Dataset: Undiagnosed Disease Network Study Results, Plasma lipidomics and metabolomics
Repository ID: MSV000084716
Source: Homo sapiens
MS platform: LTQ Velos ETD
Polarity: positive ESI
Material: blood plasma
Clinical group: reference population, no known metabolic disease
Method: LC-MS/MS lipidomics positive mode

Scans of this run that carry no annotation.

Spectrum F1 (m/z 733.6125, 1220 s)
(184.0331,1000)
(185.0271,274)
(186.0222,104)
(715.6432,184)

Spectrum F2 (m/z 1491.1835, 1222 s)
(731.6510,564)
(732.6503,436)
(760.6738,744)
(761.6277,631)
(774.6622,87)
(775.6643,75)
(943.7389,1000)
(944.7076,992)

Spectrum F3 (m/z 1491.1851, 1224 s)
(731.6595,505)
(760.6346,692)
(774.6593,84)
(943.6962,1000)

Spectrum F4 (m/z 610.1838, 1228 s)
(149.0452,147)
(221.0849,293)
(239.0954,109)
(266.9997,84)
(281.0516,181)
(285.0101,231)
(299.0624,153)
(344.9774,42)
(355.0707,1000)
(400.9856,138)
(415.0376,104)
(418.9963,51)

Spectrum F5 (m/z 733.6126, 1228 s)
(184.0737,1000)
(185.0773,258)
(186.0779,106)

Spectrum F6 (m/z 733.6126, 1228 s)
(184.0953,1000)
(185.0701,310)
(186.0943,113)
(715.6989,175)

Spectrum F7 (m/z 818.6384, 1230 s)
(184.1240,176)
(759.6622,100)
(760.6763,1000)

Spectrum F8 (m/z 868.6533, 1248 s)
(502.3345,147)
(506.3777,71)
(584.3968,60)
(808.6893,202)
(809.5927,184)
(810.6671,1000)

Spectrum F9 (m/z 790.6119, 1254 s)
(184.0737,1000)
(185.0773,404)
(186.0780,427)
(187.0816,89)

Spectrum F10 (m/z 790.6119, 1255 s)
(184.0455,1000)
(185.0918,415)
(186.0574,382)
(187.1113,80)

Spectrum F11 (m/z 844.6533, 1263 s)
(184.1287,60)
(785.6789,281)
(786.7030,1000)

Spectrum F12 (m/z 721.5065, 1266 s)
(184.0738,1000)
(185.0777,194)
(186.0781,88)
(280.2997,179)
(281.3054,54)
(556.1570,50)
(579.1317,40)

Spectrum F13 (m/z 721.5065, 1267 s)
(184.0672,1000)
(185.0782,141)
(282.3457,62)
(283.3159,99)
(467.4324,101)
(479.4295,55)
(589.1031,50)
(596.5825,57)
(597.6862,102)
(661.4468,112)
(663.6392,115)
(687.5515,81)
(703.6632,78)
(704.5314,86)

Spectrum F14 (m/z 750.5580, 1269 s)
(146.9822,77)
(184.0738,1000)
(185.0774,254)
(186.0782,91)
(387.2893,120)

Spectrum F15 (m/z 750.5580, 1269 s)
(184.0787,1000)
(185.0704,150)
(364.2444,490)
(387.3961,152)
(390.2684,238)
(392.2917,85)
(609.6415,55)
(625.6030,544)
(626.6367,475)
(651.7154,49)
(663.4551,172)
(706.5288,117)
(707.5886,168)
(732.6537,176)

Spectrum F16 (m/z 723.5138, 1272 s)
(184.0969,183)
(185.1423,136)
(186.0748,74)
(593.2009,80)
(598.6302,104)
(599.6436,360)
(625.6303,546)
(663.5288,267)
(664.5334,702)
(665.5604,116)
(705.4847,392)
(706.5215,258)
(714.4692,94)
(723.5222,1000)

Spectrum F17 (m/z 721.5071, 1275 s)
(184.0736,1000)
(185.0773,247)
(186.0779,143)

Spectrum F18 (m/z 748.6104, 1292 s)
(184.0456,1000)
(185.0251,205)
(186.0218,53)

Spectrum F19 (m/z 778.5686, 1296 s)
(385.3230,102)
(386.3211,144)
(387.3298,73)
(389.3740,353)
(390.2917,1000)
(392.3080,445)
(393.2971,478)
(394.2871,172)
(418.3124,70)
(637.5908,63)
(759.6030,104)
(760.6268,291)

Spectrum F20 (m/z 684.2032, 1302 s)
(149.0452,306)
(207.0329,81)
(221.0850,480)
(225.0436,310)
(239.0954,167)
(281.0517,178)
(285.0101,192)
(299.0624,152)
(341.0187,1000)
(355.0709,723)
(359.0292,868)
(400.9858,158)
(429.0895,445)
(475.0045,85)

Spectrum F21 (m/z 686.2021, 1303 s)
(149.0451,640)
(221.0848,708)
(225.0435,482)
(285.0101,279)
(341.0183,950)
(342.0188,532)
(343.0160,1000)
(355.0706,552)
(356.0718,339)
(357.0683,640)
(359.0289,798)
(360.0294,476)
(361.0268,873)
(431.0884,393)

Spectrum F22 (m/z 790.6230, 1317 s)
(184.0737,1000)
(185.0773,191)
(186.0779,59)
(343.1952,104)

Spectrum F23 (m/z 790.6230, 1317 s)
(184.0925,1000)
(185.0495,170)
(747.5430,198)
(790.6172,242)

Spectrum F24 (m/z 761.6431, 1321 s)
(184.0913,1000)
(185.0397,274)
(186.1140,91)
(743.7514,199)

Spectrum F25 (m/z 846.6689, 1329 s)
(184.1584,41)
(661.6309,116)
(787.6243,433)
(788.6359,1000)
(816.4334,178)
(829.6623,56)
(833.7562,50)

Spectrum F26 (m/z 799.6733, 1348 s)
(184.0753,1000)
(739.6789,50)
(740.6506,167)
(781.7682,137)

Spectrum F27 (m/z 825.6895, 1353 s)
(184.0737,1000)
(185.0773,119)
(644.5964,183)
(768.5897,48)

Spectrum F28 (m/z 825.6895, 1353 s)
(184.0850,1000)
(766.6406,124)
(807.7451,233)
(825.6851,80)

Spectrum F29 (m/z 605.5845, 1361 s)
(299.2390,635)
(346.3293,519)
(569.5750,43)
(570.5813,681)
(586.5518,41)
(587.8688,132)
(588.5817,1000)

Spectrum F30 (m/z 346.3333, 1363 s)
(81.0675,82)
(83.1185,56)
(95.1027,68)
(97.0808,84)
(111.1334,56)
(121.0563,162)
(135.0836,165)
(149.1054,93)
(163.1277,61)
(253.2182,88)
(254.2927,488)
(271.2849,127)
(272.2964,1000)
(328.2998,86)

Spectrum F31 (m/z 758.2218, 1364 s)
(147.0659,136)
(149.0452,653)
(184.0737,263)
(221.0849,494)
(225.0434,304)
(239.0954,190)
(281.0516,1000)
(299.0623,816)
(341.0185,709)
(344.9771,182)
(355.0708,504)
(359.0291,619)
(415.0375,618)
(429.0891,188)

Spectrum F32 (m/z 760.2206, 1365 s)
(149.0452,957)
(184.0737,968)
(221.0847,624)
(225.0435,405)
(281.0516,1000)
(283.0489,483)
(299.0623,827)
(301.0594,430)
(341.0184,545)
(343.0166,428)
(359.0292,533)
(361.0270,432)
(415.0376,427)
(417.0359,514)

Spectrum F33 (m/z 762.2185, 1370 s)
(146.9821,159)
(184.0737,129)
(294.3161,48)
(598.5932,45)
(638.5854,1000)

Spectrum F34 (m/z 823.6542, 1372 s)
(146.9821,84)
(184.0737,526)
(185.0772,60)
(638.5849,95)
(639.5891,362)
(640.5920,830)
(763.5823,277)
(764.5839,1000)
(823.6568,296)

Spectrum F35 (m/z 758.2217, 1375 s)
(147.0659,43)
(149.0452,207)
(184.0737,1000)
(221.0849,140)
(225.0434,95)
(239.0953,48)
(281.0515,282)
(299.0623,220)
(341.0184,184)
(344.9774,54)
(355.0707,125)
(359.0290,164)
(415.0375,156)
(429.0881,45)

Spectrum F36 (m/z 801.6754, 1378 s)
(184.0642,1000)
(185.0445,163)
(782.7527,127)
(783.7585,100)
(801.6832,54)

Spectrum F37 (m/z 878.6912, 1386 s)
(184.0601,1000)
(185.0544,223)
(186.0738,63)
(591.5490,48)
(694.7690,63)
(695.6804,86)
(819.7213,57)
(860.8265,54)

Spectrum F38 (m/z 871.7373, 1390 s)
(633.5048,77)
(688.0478,100)
(688.7289,1000)
(689.5821,109)
(812.6012,595)
(813.5662,127)
(835.6306,40)
(836.5208,43)
(841.5817,41)
(852.8212,62)
(853.8531,99)
(871.7313,640)

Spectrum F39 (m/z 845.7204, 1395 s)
(184.0253,509)
(530.2430,136)
(607.5046,278)
(630.7466,108)
(635.5172,129)
(662.7039,151)
(786.5554,154)
(802.8848,101)
(816.0831,390)
(816.8760,273)
(827.7433,1000)
(828.5087,99)
(836.5610,455)
(837.2750,191)

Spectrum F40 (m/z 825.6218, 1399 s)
(162.9561,506)
(184.0738,441)
(642.5607,141)
(766.5533,1000)
(825.6256,235)

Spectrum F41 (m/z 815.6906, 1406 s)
(184.0524,1000)
(185.0566,264)
(186.0589,81)
(797.7390,248)

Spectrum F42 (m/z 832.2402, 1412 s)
(149.0450,301)
(221.0847,424)
(225.0433,165)
(239.0953,157)
(266.9997,76)
(281.0514,406)
(285.0100,210)
(299.0621,342)
(341.0183,220)
(344.9772,80)
(355.0706,1000)
(359.0289,187)
(400.9851,113)
(415.0372,213)

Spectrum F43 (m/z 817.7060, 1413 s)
(184.0644,1000)
(185.0429,280)
(186.1116,79)
(799.7165,158)

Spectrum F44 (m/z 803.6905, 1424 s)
(184.0855,1000)
(185.0311,169)
(784.7626,160)
(785.7235,90)

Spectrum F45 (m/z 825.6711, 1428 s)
(146.9821,65)
(640.6008,73)
(641.6053,259)
(642.6081,732)
(765.5980,236)
(766.5997,1000)
(825.6757,254)

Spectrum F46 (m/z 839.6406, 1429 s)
(146.9821,44)
(162.9560,1000)
(184.0737,340)
(656.5635,76)
(780.5672,557)
(839.6465,65)

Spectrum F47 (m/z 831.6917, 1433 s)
(184.0509,1000)
(185.0092,46)
(669.6954,148)
(788.6962,47)
(813.6767,370)

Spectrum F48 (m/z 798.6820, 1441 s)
(124.9998,43)
(184.0736,1000)
(185.0771,79)
(264.2688,298)

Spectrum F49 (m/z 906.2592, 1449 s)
(149.0452,440)
(184.0738,192)
(221.0849,651)
(225.0434,376)
(239.0954,227)
(281.0516,467)
(285.0102,298)
(299.0623,386)
(341.0186,707)
(355.0708,1000)
(359.0291,656)
(400.9857,194)
(415.0376,191)
(429.0894,310)

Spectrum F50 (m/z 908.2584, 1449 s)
(149.0451,749)
(221.0847,1000)
(225.0432,574)
(239.0952,307)
(281.0517,574)
(299.0623,426)
(341.0186,773)
(342.0183,317)
(343.0157,362)
(355.0704,990)
(356.0714,462)
(357.0686,566)
(359.0287,616)
(361.0264,336)

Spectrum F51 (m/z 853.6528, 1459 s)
(162.9560,1000)
(184.0737,794)
(614.6237,43)
(670.5864,85)
(794.5828,551)
(795.5864,60)

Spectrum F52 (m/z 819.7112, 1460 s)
(125.0003,43)
(184.0736,1000)
(185.0773,356)
(186.0780,314)
(187.0815,72)

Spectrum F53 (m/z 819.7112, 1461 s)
(184.0291,1000)
(185.0324,498)
(186.0492,424)
(187.0744,100)
(547.5229,50)
(548.4504,66)
(695.8225,54)
(759.6014,207)
(760.6729,115)
(790.4023,69)
(801.6998,626)
(802.6618,183)

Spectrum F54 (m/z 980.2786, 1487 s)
(147.0659,195)
(149.0452,877)
(221.0847,976)
(225.0431,600)
(239.0954,332)
(281.0515,1000)
(285.0101,340)
(299.0619,820)
(341.0182,908)
(355.0704,979)
(359.0291,866)
(400.9850,190)
(415.0378,446)
(429.0904,245)

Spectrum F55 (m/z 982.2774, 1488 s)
(149.0451,1000)
(221.0846,798)
(225.0437,504)
(239.0949,268)
(281.0518,783)
(299.0629,649)
(341.0176,691)
(342.0193,275)
(343.0184,311)
(355.0714,457)
(356.0715,300)
(357.0684,289)
(359.0300,513)
(415.0367,306)

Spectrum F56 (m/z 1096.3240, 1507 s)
(607.4578,346)
(953.2456,285)
(980.4663,260)
(984.5267,254)
(993.8346,370)
(1034.3188,355)
(1035.3710,476)
(1036.3618,1000)
(1037.3484,491)
(1038.0552,316)
(1052.1285,270)
(1077.4951,608)
(1078.1901,894)
(1079.0216,964)

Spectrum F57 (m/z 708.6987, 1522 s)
(309.3217,68)
(311.3451,70)
(409.4355,97)
(437.2910,72)
(452.4455,62)
(603.6713,60)
(632.7496,269)
(648.5272,150)
(650.6705,565)
(663.5665,170)
(664.5030,56)
(673.0503,91)
(690.6362,1000)
(691.6238,411)

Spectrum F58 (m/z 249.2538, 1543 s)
(118.1229,249)
(132.1439,1000)
(231.1517,134)

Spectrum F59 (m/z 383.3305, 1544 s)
(123.0695,10)
(157.1458,10)
(163.1559,11)
(239.1826,12)
(247.2587,13)
(253.1138,18)
(295.1935,15)
(323.2207,30)
(325.1625,10)
(327.0744,36)
(341.2367,10)
(365.2979,103)
(366.2027,9)
(383.3278,1000)

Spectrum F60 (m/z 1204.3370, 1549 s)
(281.0102,398)
(282.0371,133)
(340.9480,327)
(341.9827,130)
(355.0323,646)
(356.0358,313)
(357.0745,214)
(429.0619,1000)
(430.0505,521)
(431.0759,438)
(503.0595,425)
(504.0916,283)
(505.0993,357)
(1187.3326,268)
